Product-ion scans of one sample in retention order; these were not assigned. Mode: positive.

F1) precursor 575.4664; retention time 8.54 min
high (over 30%): m/z 573.392; 575.465
mid (5 to 30%): m/z 221.147; 292.318; 301.275; 333.186; 522.979; 528.808; 571.982; 573.502

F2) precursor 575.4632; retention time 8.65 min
high (over 30%): m/z 575.465
mid (5 to 30%): m/z 107.087; 247.240; 311.264; 319.175; 356.883; 572.458; 572.992; 573.397; 573.491

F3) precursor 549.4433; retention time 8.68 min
high (over 30%): m/z 500.776; 529.478; 536.996; 549.449
mid (5 to 30%): m/z 261.258; 273.168; 282.283; 411.360; 479.433; 497.492

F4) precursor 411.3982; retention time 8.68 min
high (over 30%): m/z 107.086; 243.208; 275.158; 278.917; 285.249; 300.904; 315.298; 344.819; 363.826; 409.189

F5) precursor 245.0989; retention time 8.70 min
high (over 30%): m/z 245.102
mid (5 to 30%): m/z 165.114
low (up to 5%): m/z 185.238

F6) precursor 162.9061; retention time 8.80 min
high (over 30%): m/z 136.970; 162.908

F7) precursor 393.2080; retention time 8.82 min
high (over 30%): m/z 393.208
mid (5 to 30%): m/z 196.951; 258.936; 325.955; 337.166; 346.776

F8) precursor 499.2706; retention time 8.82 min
high (over 30%): m/z 499.275
mid (5 to 30%): m/z 217.101; 242.882; 278.902; 300.878; 303.826; 337.125; 351.198; 435.782; 454.227

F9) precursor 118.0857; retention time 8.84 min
high (over 30%): m/z 118.085
mid (5 to 30%): m/z 118.120

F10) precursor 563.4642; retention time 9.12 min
high (over 30%): m/z 563.470
mid (5 to 30%): m/z 169.083; 282.276; 283.279; 320.860; 428.831; 438.826; 503.454; 561.495; 561.537

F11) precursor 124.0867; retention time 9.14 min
high (over 30%): m/z 124.087
mid (5 to 30%): m/z 123.092
low (up to 5%): m/z 123.076; 124.117; 124.149

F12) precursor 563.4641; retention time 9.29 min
high (over 30%): m/z 109.104; 226.954; 561.299; 561.400; 563.462
mid (5 to 30%): m/z 279.231; 281.212; 311.264; 362.925; 560.385

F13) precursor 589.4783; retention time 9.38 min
high (over 30%): m/z 215.090; 285.245; 296.978; 304.153; 310.311; 365.190; 392.868; 512.372; 587.551
mid (5 to 30%): m/z 581.051

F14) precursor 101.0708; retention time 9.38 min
high (over 30%): m/z 101.071
mid (5 to 30%): m/z 100.074; 100.110; 101.096

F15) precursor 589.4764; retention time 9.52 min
high (over 30%): m/z 109.105; 302.857; 327.321; 362.860; 409.319; 587.486; 587.536
mid (5 to 30%): m/z 544.700; 553.526

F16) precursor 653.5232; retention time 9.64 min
high (over 30%): m/z 653.526
low (up to 5%): m/z 87.052; 199.165; 311.299; 330.324; 389.208; 586.806; 648.366; 651.566; 651.896

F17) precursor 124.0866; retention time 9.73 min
high (over 30%): m/z 124.087
mid (5 to 30%): m/z 123.093
low (up to 5%): m/z 124.037; 124.435

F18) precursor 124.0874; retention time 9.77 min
high (over 30%): m/z 124.087
mid (5 to 30%): m/z 123.095; 124.122
low (up to 5%): m/z 124.159

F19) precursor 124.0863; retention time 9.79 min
high (over 30%): m/z 124.087
mid (5 to 30%): m/z 123.096

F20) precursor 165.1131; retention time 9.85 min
high (over 30%): m/z 124.100

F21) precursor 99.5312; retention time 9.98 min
high (over 30%): m/z 88.023; 97.029
mid (5 to 30%): m/z 79.018; 89.026; 91.030; 97.010
low (up to 5%): m/z 96.013

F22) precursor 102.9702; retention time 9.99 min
high (over 30%): m/z 84.960; 102.971
mid (5 to 30%): m/z 79.018; 88.024; 97.031

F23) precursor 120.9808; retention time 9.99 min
high (over 30%): m/z 84.960; 102.971; 120.981

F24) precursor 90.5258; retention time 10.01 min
high (over 30%): m/z 88.023
mid (5 to 30%): m/z 79.018; 79.519; 81.522; 82.537; 88.522

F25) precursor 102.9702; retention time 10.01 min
high (over 30%): m/z 84.961; 88.022; 102.970
mid (5 to 30%): m/z 97.029
low (up to 5%): m/z 98.027; 99.029

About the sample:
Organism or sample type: Homo sapiens
Mass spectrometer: maXis
Study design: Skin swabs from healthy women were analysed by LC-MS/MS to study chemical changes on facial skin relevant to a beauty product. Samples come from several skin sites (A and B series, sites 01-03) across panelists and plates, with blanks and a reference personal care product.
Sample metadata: method: C18 reverse phase, ESI positive, maXis; extract: ethanol-water 1:1; clinical group: healthy; material: facial skin swab
Data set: Shiseido skin samples
Accession: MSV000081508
